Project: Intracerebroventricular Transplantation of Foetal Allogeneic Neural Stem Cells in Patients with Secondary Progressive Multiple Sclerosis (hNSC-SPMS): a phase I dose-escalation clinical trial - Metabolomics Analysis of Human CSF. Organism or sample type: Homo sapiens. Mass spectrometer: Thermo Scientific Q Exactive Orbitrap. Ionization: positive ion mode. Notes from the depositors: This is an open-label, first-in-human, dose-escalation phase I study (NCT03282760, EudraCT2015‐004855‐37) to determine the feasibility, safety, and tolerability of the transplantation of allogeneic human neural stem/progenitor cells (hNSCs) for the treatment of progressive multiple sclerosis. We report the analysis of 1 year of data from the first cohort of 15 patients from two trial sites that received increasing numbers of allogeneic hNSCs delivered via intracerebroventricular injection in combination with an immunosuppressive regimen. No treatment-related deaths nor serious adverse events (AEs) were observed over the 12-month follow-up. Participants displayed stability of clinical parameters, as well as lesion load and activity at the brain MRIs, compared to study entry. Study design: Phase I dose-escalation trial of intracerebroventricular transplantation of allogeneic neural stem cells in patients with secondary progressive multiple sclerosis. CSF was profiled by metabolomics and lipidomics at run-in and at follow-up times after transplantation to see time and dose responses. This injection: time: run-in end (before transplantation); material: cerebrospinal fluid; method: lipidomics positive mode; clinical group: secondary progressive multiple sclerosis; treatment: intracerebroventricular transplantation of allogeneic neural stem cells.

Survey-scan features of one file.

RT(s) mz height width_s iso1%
114 303.2528 1.4e5 7 -
114 253.0165 1.3e5 11 -
114 337.3292 1.2e5 9 -
114 265.0187 1.2e5 17 -
114 255.1076 9.8e4 10 -
114 319.2995 8.6e4 14 -
114 286.0092 8.1e4 15 -
114 203.0764 5.5e4 65 -
114 536.2197 5.3e4 14 -
115 343.0895 2.5e5 9 -
115 230.9806 2.5e5 6 -
115 208.0314 2.4e5 11 -
115 285.0268 2.2e5 9 -
115 243.0711 2.2e5 12 -
115 192.9798 2.1e5 9 -
115 230.9982 2.0e5 9 -
115 490.1474 1.9e5 11 -
115 152.0236 1.9e5 7 -
115 133.0134 1.9e5 7 -
115 252.1483 1.8e5 7 -
115 177.1247 1.7e5 9 -
115 265.0892 1.7e5 15 -
115 252.0348 1.6e5 10 -
115 170.0342 1.6e5 6 -
115 153.0209 1.5e5 6 -
115 153.0033 1.4e5 9 -
115 208.0400 1.4e5 6 -
115 345.0675 1.3e5 5 -
115 238.0783 1.3e5 10 -
115 194.0299 1.2e5 9 -
115 173.1284 1.2e5 11 -
115 269.9776 1.2e5 9 -
115 212.0851 1.2e5 10 -
115 538.1983 1.1e5 6 -
115 147.0625 1.0e5 15 -
115 159.0328 1.0e5 81 -
115 254.0142 1.0e5 11 -
115 253.9965 1.0e5 7 -
115 522.2044 9.9e4 10 -
115 248.9870 9.6e4 16 -
